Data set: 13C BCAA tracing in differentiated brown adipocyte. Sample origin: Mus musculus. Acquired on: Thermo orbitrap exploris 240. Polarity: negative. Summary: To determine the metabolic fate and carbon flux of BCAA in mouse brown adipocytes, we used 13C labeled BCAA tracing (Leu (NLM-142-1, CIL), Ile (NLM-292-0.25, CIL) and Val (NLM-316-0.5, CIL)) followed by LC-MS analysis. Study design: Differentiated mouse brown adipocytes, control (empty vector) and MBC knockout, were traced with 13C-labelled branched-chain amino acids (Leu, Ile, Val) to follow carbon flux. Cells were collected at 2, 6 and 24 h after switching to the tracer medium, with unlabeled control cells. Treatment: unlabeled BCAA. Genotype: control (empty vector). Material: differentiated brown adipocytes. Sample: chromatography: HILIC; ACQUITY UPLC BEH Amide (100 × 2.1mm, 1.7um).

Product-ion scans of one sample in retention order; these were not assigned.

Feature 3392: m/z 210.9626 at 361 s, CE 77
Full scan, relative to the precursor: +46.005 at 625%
    68.996: 1.000
    112.986: 0.939
    186.188: 0.388
    89.001: 0.325

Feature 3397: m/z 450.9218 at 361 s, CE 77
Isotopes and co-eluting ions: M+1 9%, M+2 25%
    59.014: 1.000
    156.991: 0.389
    158.989: 0.029
    63.060: 0.018
    277.069: 0.017
    103.081: 0.016
    146.169: 0.015
    87.047: 0.015

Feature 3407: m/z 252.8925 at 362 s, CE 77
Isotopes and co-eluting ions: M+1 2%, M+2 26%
    59.014: 1.000
    191.061: 0.014
    127.097: 0.012
    150.042: 0.011
    104.080: 0.010

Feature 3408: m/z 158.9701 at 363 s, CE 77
    59.014: 1.000
    61.018: 0.050
    114.920: 0.022
    60.993: 0.022

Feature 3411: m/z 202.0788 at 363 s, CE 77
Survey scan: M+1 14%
    59.014: 1.000
    66.003: 0.221
    61.988: 0.207
    114.936: 0.195
    145.124: 0.169
    80.941: 0.168

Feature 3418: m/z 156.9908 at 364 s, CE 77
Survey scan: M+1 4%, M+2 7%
    59.014: 1.000

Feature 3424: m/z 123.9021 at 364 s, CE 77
    123.902: 1.000
    79.957: 0.036
    94.030: 0.033
    41.999: 0.027
    121.143: 0.015
    52.922: 0.013
    43.964: 0.013
    96.046: 0.013
    80.099: 0.012

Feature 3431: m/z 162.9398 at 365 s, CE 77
    61.988: 1.000
    118.993: 0.714
    68.025: 0.068
    68.996: 0.034
    45.994: 0.026
    119.050: 0.025
    93.021: 0.021
    72.993: 0.020
    66.010: 0.020
    44.059: 0.020
    62.950: 0.018
    68.994: 0.018
    124.918: 0.017

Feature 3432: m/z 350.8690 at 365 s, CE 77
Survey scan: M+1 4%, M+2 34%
    59.014: 1.000
    156.991: 0.098
    72.076: 0.018
    68.042: 0.018
    67.048: 0.017
    108.026: 0.016

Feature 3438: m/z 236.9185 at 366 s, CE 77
    59.014: 1.000
    59.985: 0.196
    72.970: 0.169
    130.939: 0.099
    116.929: 0.064
    99.006: 0.053
    95.986: 0.049
    87.009: 0.035
    99.926: 0.027
    60.993: 0.022
    121.041: 0.021
    98.949: 0.021

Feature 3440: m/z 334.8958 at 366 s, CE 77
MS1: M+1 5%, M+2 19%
    59.014: 1.000
    236.861: 0.381
    72.970: 0.085
    99.006: 0.070
    141.017: 0.054
    59.985: 0.053
    130.939: 0.034
    156.991: 0.025
    95.986: 0.021
    236.919: 0.019
    182.994: 0.013
    238.200: 0.013
    90.970: 0.012

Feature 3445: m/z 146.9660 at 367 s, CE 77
    61.988: 1.000
    45.993: 0.034
    103.957: 0.017
    57.976: 0.011
    102.020: 0.011

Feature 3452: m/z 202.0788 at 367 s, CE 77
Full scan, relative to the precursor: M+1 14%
    61.988: 1.000
    59.014: 0.499
    114.936: 0.176
    59.012: 0.108

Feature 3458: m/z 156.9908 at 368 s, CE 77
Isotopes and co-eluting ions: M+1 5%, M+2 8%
    59.014: 1.000

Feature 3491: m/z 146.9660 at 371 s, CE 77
    61.988: 1.000
    45.993: 0.037
    146.966: 0.015

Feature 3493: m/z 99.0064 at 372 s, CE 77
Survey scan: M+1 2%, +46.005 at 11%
    59.014: 1.000
    99.009: 0.034
    71.014: 0.018
    51.942: 0.017

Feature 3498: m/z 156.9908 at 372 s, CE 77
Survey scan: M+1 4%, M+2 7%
    59.014: 1.000
    112.923: 0.018

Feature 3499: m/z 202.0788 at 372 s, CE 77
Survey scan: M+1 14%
    61.988: 1.000
    59.014: 0.383
    180.944: 0.112
    169.027: 0.100
    167.189: 0.095
    179.950: 0.093

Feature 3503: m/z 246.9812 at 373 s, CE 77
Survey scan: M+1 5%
    59.014: 1.000
    141.017: 0.378
    164.978: 0.040
    123.031: 0.028
    165.041: 0.022
    242.783: 0.018
    72.097: 0.014
    194.886: 0.014

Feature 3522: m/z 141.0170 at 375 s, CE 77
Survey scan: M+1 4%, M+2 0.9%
    59.014: 1.000
    141.017: 0.012

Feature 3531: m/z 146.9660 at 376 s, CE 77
    61.988: 1.000
    45.993: 0.033
    146.966: 0.016

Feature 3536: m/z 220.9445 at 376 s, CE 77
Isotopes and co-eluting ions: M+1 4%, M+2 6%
    59.014: 1.000
    99.007: 0.068
    178.984: 0.057
    56.996: 0.047
    59.985: 0.036
    73.029: 0.022
    217.271: 0.017
    79.001: 0.016

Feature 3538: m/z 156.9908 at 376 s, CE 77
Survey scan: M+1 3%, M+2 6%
    59.014: 1.000
    112.923: 0.032

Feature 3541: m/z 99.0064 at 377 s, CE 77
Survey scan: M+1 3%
    59.014: 1.000
    99.009: 0.024
    55.019: 0.023

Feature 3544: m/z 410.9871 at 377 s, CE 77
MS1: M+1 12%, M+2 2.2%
    246.981: 1.000
    141.017: 0.723
    59.014: 0.711
    164.978: 0.051
    182.989: 0.029
    188.939: 0.021
    246.899: 0.021
    103.088: 0.015
    98.091: 0.014
    113.858: 0.014

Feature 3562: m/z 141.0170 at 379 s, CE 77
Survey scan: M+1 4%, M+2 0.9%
    59.014: 1.000
    141.017: 0.012

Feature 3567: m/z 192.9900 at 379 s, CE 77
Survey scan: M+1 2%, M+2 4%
    61.988: 1.000
    63.962: 0.074
    148.940: 0.059
    45.993: 0.022
    108.013: 0.018

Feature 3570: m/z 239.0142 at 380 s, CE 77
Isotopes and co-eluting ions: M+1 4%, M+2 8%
    108.013: 1.000
    63.962: 0.970
    64.970: 0.111
    194.964: 0.089
    118.942: 0.018
    79.957: 0.016

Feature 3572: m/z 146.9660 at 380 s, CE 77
    61.988: 1.000
    45.993: 0.033
    146.966: 0.017
    103.957: 0.010

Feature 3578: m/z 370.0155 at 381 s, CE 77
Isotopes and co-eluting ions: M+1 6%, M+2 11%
    108.013: 1.000
    63.962: 0.644
    194.964: 0.125
    239.014: 0.121
    64.970: 0.059
    118.942: 0.012

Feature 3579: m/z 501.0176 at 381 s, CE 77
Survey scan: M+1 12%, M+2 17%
    108.012: 1.000
    63.962: 0.701
    239.014: 0.205
    194.964: 0.139
    64.970: 0.072
    78.959: 0.025
    118.942: 0.010
    79.957: 0.010

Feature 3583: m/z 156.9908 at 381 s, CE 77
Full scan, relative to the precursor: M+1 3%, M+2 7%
    59.014: 1.000
    112.922: 0.060
    84.045: 0.012

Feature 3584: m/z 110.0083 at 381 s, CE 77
    65.958: 1.000
    110.008: 0.122
    66.966: 0.065
    66.035: 0.025
    41.999: 0.023

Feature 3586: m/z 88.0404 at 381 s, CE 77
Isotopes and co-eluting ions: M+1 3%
    88.040: 1.000
    43.019: 0.006

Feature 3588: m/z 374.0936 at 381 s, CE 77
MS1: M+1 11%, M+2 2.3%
    61.988: 1.000

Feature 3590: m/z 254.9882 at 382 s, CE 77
    108.013: 1.000
    63.962: 0.678
    124.007: 0.666
    79.957: 0.315
    183.150: 0.285
    61.988: 0.183
    154.948: 0.180
    172.958: 0.121
    63.964: 0.105
    92.935: 0.087
    124.991: 0.080
    108.955: 0.077
    209.078: 0.075

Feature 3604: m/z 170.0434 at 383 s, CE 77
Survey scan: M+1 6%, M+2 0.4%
    88.040: 1.000
    59.014: 0.073

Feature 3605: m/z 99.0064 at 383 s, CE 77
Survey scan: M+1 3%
    59.014: 1.000
    99.006: 0.019

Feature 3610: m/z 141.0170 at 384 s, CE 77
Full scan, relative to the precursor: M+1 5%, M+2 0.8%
    59.014: 1.000
    141.017: 0.011

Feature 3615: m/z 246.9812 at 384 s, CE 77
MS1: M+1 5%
    59.014: 1.000
    141.017: 0.437
    78.959: 0.034
    164.978: 0.031
    182.988: 0.021
    165.041: 0.017
    155.000: 0.017
    152.996: 0.015
    173.011: 0.011
    80.963: 0.011

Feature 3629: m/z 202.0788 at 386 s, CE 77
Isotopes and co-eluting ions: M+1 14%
    121.030: 1.000
    61.988: 0.425
    188.140: 0.170
    118.050: 0.144
    73.982: 0.135

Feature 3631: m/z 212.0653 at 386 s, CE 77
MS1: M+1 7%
    88.040: 1.000
    130.062: 0.243
    112.052: 0.021
    170.043: 0.015
    59.014: 0.011

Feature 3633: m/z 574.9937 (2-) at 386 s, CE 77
    246.981: 1.000
    328.984: 0.613
    141.017: 0.469
    352.945: 0.047
    434.948: 0.044
    270.942: 0.040
    164.978: 0.040
    410.987: 0.028
    516.951: 0.025
    598.955: 0.013

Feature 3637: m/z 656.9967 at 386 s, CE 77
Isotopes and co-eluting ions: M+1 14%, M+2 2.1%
    246.981: 1.000
    328.985: 0.800
    141.017: 0.604
    270.943: 0.079
    352.945: 0.068
    434.949: 0.058
    410.987: 0.053
    516.952: 0.044
    164.978: 0.044
    598.955: 0.028
    188.939: 0.011

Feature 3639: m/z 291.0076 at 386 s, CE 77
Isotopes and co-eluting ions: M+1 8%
    59.014: 1.000
    127.001: 0.777
    141.017: 0.400

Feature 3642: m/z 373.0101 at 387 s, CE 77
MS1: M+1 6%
    127.001: 1.000
    59.014: 0.769
    141.017: 0.712
    209.004: 0.023

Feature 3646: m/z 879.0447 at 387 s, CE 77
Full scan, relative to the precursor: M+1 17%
    141.017: 1.000
    305.023: 0.196
    223.020: 0.174
    387.026: 0.045

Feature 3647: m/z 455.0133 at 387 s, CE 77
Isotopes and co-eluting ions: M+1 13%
    127.001: 1.000
    141.017: 0.969
    59.014: 0.849
    209.005: 0.042
    223.020: 0.024

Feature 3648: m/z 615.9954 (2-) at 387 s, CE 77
    352.945: 1.000
    141.017: 0.875
    270.943: 0.772
    434.948: 0.762
    516.951: 0.522
    598.955: 0.487
    246.981: 0.233
    680.958: 0.128
    328.985: 0.126
    188.939: 0.106
    204.971: 0.062
    247.985: 0.060
    435.953: 0.057
    329.988: 0.053
    599.959: 0.051
    353.948: 0.047
    517.956: 0.045
    142.020: 0.044

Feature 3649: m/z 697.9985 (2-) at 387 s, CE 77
    352.945: 1.000
    598.955: 0.612
    434.948: 0.558
    270.943: 0.494
    516.952: 0.430
    680.958: 0.311
    246.981: 0.175
    328.985: 0.121
    762.959: 0.070
    599.958: 0.064
    188.939: 0.063
    353.949: 0.059
    329.988: 0.049
    410.987: 0.046
    435.952: 0.043
    517.955: 0.040
    247.984: 0.039
    681.959: 0.037

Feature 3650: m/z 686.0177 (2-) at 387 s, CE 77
    246.981: 1.000
    328.984: 0.804
    410.987: 0.742
    492.991: 0.198
    574.993: 0.135
    223.020: 0.085
    358.010: 0.077
    305.023: 0.048
    247.985: 0.044
    411.990: 0.043
    329.988: 0.041
    656.994: 0.039
    276.008: 0.036
    352.946: 0.023
    328.959: 0.019
    170.043: 0.019
    270.943: 0.016
    434.949: 0.014

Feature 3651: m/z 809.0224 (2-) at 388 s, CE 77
    246.981: 1.000
    328.984: 0.845
    410.987: 0.746
    492.990: 0.304
    574.993: 0.243
    223.020: 0.132
    656.997: 0.125
    305.023: 0.124
    411.990: 0.056
    329.988: 0.048
    738.998: 0.040
    247.985: 0.039
    575.997: 0.030
    493.994: 0.021
    658.001: 0.021
    387.025: 0.017
    164.978: 0.011

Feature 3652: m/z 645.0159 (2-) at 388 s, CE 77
    141.017: 1.000
    246.981: 0.936
    328.984: 0.655
    410.987: 0.615
    492.991: 0.128
    223.020: 0.069
    574.996: 0.061
    411.990: 0.049
    352.945: 0.045
    247.985: 0.045
    329.987: 0.033
    434.949: 0.029
    142.020: 0.024
    270.943: 0.022
    598.956: 0.021
    328.959: 0.018
    516.952: 0.018
    309.882: 0.018

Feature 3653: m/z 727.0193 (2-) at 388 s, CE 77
    246.981: 1.000
    410.987: 0.809
    328.984: 0.772
    492.990: 0.271
    574.993: 0.186
    223.020: 0.102
    656.998: 0.080
    411.991: 0.077
    305.023: 0.074
    329.988: 0.049
    247.985: 0.042
    493.993: 0.029
    575.997: 0.020
    434.950: 0.017
    352.944: 0.016
    598.953: 0.013
    492.944: 0.013
    164.978: 0.012

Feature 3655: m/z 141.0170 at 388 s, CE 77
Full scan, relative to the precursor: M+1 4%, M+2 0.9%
    59.014: 1.000
    141.017: 0.011

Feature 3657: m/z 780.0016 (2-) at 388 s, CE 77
    352.945: 1.000
    434.948: 0.615
    598.954: 0.528
    680.957: 0.447
    270.942: 0.327
    246.981: 0.305
    516.951: 0.289
    762.960: 0.190
    328.984: 0.157
    410.987: 0.088
    329.988: 0.086
    204.971: 0.069
    247.985: 0.066
    599.958: 0.063
    411.991: 0.062
    353.948: 0.060
    188.939: 0.060
    286.974: 0.058

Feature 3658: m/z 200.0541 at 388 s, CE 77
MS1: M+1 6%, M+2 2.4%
    118.051: 1.000
    72.009: 0.272
    74.025: 0.112
    59.014: 0.015

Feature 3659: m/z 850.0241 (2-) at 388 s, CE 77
    246.981: 1.000
    328.984: 0.841
    410.987: 0.776
    574.993: 0.334
    492.990: 0.293
    223.020: 0.166
    305.023: 0.158
    656.996: 0.146
    352.945: 0.058
    411.991: 0.057
    738.999: 0.055
    387.025: 0.054
    329.987: 0.052
    276.008: 0.047
    358.010: 0.043
    440.013: 0.042
    434.949: 0.038
    680.959: 0.034

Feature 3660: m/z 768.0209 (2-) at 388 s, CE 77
    246.981: 1.000
    328.984: 0.822
    410.987: 0.740
    492.990: 0.261
    574.993: 0.240
    223.020: 0.127
    305.023: 0.085
    656.996: 0.075
    352.946: 0.069
    358.010: 0.069
    411.990: 0.062
    276.008: 0.049
    598.955: 0.045
    434.949: 0.040
    247.985: 0.039
    200.055: 0.039
    440.014: 0.037
    329.989: 0.032

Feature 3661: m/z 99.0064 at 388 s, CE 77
    59.014: 1.000
    99.006: 0.021
